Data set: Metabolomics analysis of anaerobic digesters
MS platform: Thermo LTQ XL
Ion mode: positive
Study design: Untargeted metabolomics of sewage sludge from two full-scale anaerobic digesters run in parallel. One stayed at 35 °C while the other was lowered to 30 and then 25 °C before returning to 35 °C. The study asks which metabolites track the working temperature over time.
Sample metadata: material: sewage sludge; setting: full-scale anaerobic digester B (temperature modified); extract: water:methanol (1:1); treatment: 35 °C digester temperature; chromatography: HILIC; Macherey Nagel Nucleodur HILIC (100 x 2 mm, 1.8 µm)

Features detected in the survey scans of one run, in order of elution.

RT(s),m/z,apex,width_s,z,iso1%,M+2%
433,609.175,1.3e4,24,-,-,-
433,602.428,9.4e3,12,-,-,-
433,372.347,2.0e4,25,-,-,-
433,356.352,1.5e4,32,-,-,-
433,586.290,1.5e4,18,-,-,-
433,541.282,1.3e4,23,-,-,-
433,234.206,1.0e4,6,-,-,-
433,624.441,1.0e4,11,2,82,-
434,60.044,3.4e5,7,-,-,-
434,601.282,1.8e4,31,-,-,-
434,537.330,1.3e4,18,-,-,-
436,268.097,2.4e4,9,-,-,-
436,247.209,2.1e4,15,-,-,-
436,164.103,2.0e4,8,-,-,-
436,320.294,1.6e4,11,-,-,-
436,344.315,1.2e4,20,-,-,-
437,288.253,1.8e5,12,1,13,-
437,244.263,1.5e5,7,1,11,-
437,165.109,1.3e5,26,1,11,-
437,585.287,4.0e4,11,-,-,-
437,260.258,2.7e4,5,-,-,-
437,572.399,1.4e4,4,-,-,-
437,719.469,1.4e4,8,-,-,-
437,264.195,1.1e4,5,-,-,-
438,564.357,9.2e4,23,1,31,-
438,218.211,5.2e4,12,1,18,-
438,228.268,2.2e4,8,-,-,-
438,630.317,1.0e4,6,-,-,-
438,309.097,8.9e3,22,-,-,-
439,246.206,1.5e5,27,-,-,-
439,278.211,2.6e4,11,-,-,-
439,588.408,2.1e4,18,-,-,-
439,646.455,1.5e4,11,-,-,-
439,214.252,1.4e4,9,-,-,-
439,124.095,9.6e3,4,-,-,-
439,566.426,8.9e3,7,-,-,-
439,585.307,8.6e3,12,-,-,-
440,569.313,1.8e4,13,-,-,-
440,391.284,1.2e4,20,-,-,-
440,81.044,9.1e3,12,-,-,-
441,164.106,4.0e4,9,-,-,-
441,393.247,2.1e4,14,-,-,-
441,407.206,1.2e4,10,-,-,-
441,164.049,9.1e3,29,-,-,-
441,580.352,3.4e4,28,-,-,-
441,286.120,2.4e4,25,-,-,-
441,286.106,1.9e4,45,-,-,-
441,359.221,1.8e4,18,-,-,-
442,60.044,3.3e5,9,-,-,-
442,334.295,5.8e4,7,-,-,-
443,200.237,7.4e4,8,-,-,-
443,606.368,2.0e4,27,-,-,-
443,258.279,1.9e4,10,-,-,-
443,668.469,1.6e4,7,-,-,-
443,553.209,1.2e4,12,-,-,-
444,186.221,2.1e4,9,-,-,-
444,325.073,1.4e4,38,-,-,-
444,263.148,8.9e3,4,-,-,-
445,403.230,1.3e4,18,-,-,-
446,682.482,1.2e4,7,-,-,-
446,583.271,1.2e4,20,-,-,-
446,419.276,9.6e3,10,-,-,-
447,118.086,2.0e4,5,-,-,-
447,218.211,1.3e4,6,-,-,-
447,269.101,8.4e3,5,-,-,-
447,212.087,8.4e3,5,-,-,-
448,165.109,1.3e5,6,-,-,-
448,321.151,4.1e4,24,-,-,-
448,316.196,2.6e4,11,-,-,-
448,337.126,2.6e4,18,-,-,-
448,267.172,1.1e4,7,-,-,-
449,60.044,2.9e5,5,-,-,-
449,286.273,1.1e5,8,1,21,-
449,164.140,1.1e4,7,-,-,-
450,608.384,8.8e4,21,1,29,-
450,629.314,3.4e4,19,-,-,-
450,303.141,3.1e4,27,-,-,-
450,268.098,2.0e4,11,-,-,-
450,164.079,1.4e4,14,-,-,-
450,739.572,1.2e4,4,-,-,-
450,164.049,1.2e4,11,-,-,-
451,613.339,1.9e4,21,-,-,-
452,232.190,9.0e3,11,-,-,-
453,155.154,1.7e4,14,-,-,-
453,334.273,1.7e4,4,-,-,-
453,712.494,1.4e4,6,-,-,-
454,345.188,2.4e4,13,-,-,-
454,274.237,1.9e4,23,-,-,-
454,260.222,8.5e3,6,-,-,-
455,60.044,3.5e5,33,-,-,-
455,359.245,2.1e4,11,-,-,-
455,657.368,1.1e4,15,-,-,-
456,319.115,1.2e5,20,-,-,-
456,279.170,3.8e4,19,-,-,-
456,359.221,2.5e4,9,-,-,-
456,286.121,2.1e4,18,-,-,-
456,340.238,1.9e4,8,-,-,-
457,359.240,6.0e4,11,2,39,-
457,359.242,5.0e4,16,2,47,-
457,624.379,2.8e4,28,-,-,-
457,719.477,2.0e4,16,-,-,-
457,286.123,2.0e4,8,-,-,-
457,105.042,1.0e4,6,-,-,-
458,298.186,1.1e5,22,1,14,-
458,359.224,4.9e4,4,2,44,-
458,358.270,1.7e4,17,-,-,-
458,650.395,1.5e4,22,-,-,-
458,306.264,1.5e4,16,-,-,-
459,399.358,1.4e4,7,-,-,-
459,359.035,1.0e4,18,-,-,-
460,340.259,1.6e5,8,2,43,-
460,652.411,6.2e4,22,1,35,-
460,359.245,3.2e4,11,-,-,-
460,780.453,1.3e4,10,-,-,-
461,717.467,2.7e5,12,1,41,5
461,703.500,1.5e5,12,1,16,-
461,361.229,9.3e4,17,2,60,-
461,698.485,5.6e4,6,2,61,-
461,673.340,2.9e4,13,-,-,-
461,668.407,2.1e4,25,-,-,-
461,265.154,1.9e4,11,-,-,-
462,753.435,4.6e4,18,-,-,-
462,320.119,1.8e4,17,-,-,-
462,341.263,1.6e4,15,-,-,-
462,269.101,1.1e4,12,-,-,-
462,414.321,9.5e3,8,-,-,-
463,287.146,2.1e4,11,-,-,-
463,645.309,1.8e4,23,-,-,-
463,104.992,1.7e4,19,-,-,-
463,66.150,1.3e4,50,-,-,-
464,359.221,3.9e4,15,2,45,-
464,657.367,1.4e4,7,-,-,-
464,754.439,2.4e4,16,-,-,-
464,360.229,1.6e4,11,-,-,-
464,391.284,1.0e4,10,-,-,-
465,165.109,1.5e5,15,-,-,-
465,737.565,9.4e4,32,1,49,12
465,379.750,1.9e4,17,-,-,-
465,194.734,9.8e3,35,-,-,-
466,262.201,2.0e4,16,-,-,-
466,146.093,1.6e4,11,-,-,-
466,261.160,1.3e4,6,-,-,-
468,197.164,1.6e4,5,-,-,-
468,501.785,1.5e4,19,2,62,-
468,689.335,1.3e4,12,-,-,-
468,745.417,1.1e4,16,-,-,-
468,390.357,1.1e4,16,-,-,-
468,237.944,1.1e4,7,-,-,-
469,325.071,2.0e4,21,-,-,-
469,120.966,1.6e4,8,-,-,-
469,701.394,1.1e4,6,-,-,-
470,696.437,4.8e4,18,1,44,-
470,286.106,2.7e4,25,-,-,-
470,380.254,2.6e4,5,-,-,-
470,289.097,1.6e4,7,-,-,-
470,343.295,1.4e4,10,-,-,-
470,545.838,1.3e4,6,-,-,-
470,755.431,1.2e4,4,-,-,-
470,81.044,9.7e3,7,-,-,-
471,123.091,2.9e5,8,-,-,-
471,717.366,2.4e4,16,1,43,-
471,288.118,2.0e4,8,-,-,-
471,146.980,1.0e4,29,-,-,-
471,118.086,3.1e4,5,-,-,-
472,64.015,2.4e5,34,-,-,-
472,246.206,1.6e5,18,-,-,-
472,337.212,2.7e4,4,-,-,-
472,694.422,1.1e4,11,-,-,-
473,155.154,2.9e4,14,-,-,-
473,717.489,2.0e4,5,-,-,-
473,161.107,1.7e4,4,-,-,-
473,286.102,9.0e3,10,-,-,-
474,164.107,7.2e4,9,-,-,-
474,122.096,2.3e4,6,-,-,-
474,164.121,1.1e4,6,-,-,-
475,268.097,4.2e4,6,-,-,-
475,367.230,2.6e4,11,2,51,-
475,761.394,1.9e4,16,-,-,-
475,366.222,1.4e4,11,-,-,-
475,144.080,1.4e4,4,-,-,-
475,379.751,1.3e4,7,-,-,-
475,593.201,1.2e4,36,-,-,-
476,370.736,1.7e4,11,-,-,-
476,384.358,1.6e4,10,-,-,-
477,379.248,6.9e4,8,-,-,-
477,370.179,2.1e4,6,-,-,-
477,370.734,1.9e4,12,-,-,-
477,696.441,1.7e4,5,-,-,-
477,475.324,1.3e4,13,-,-,-
477,302.305,1.1e4,35,-,-,-
477,111.091,1.1e4,8,-,-,-
477,260.222,9.4e3,9,-,-,-
478,79.989,3.0e5,20,-,-,-
478,74.096,1.4e5,23,-,-,-
478,344.254,2.4e4,16,-,-,-
478,389.713,2.2e4,9,-,-,-
478,202.180,2.2e4,4,-,-,-
478,146.099,1.6e4,8,-,-,-
478,81.988,1.5e4,52,-,-,-
478,232.190,1.1e4,25,-,-,-
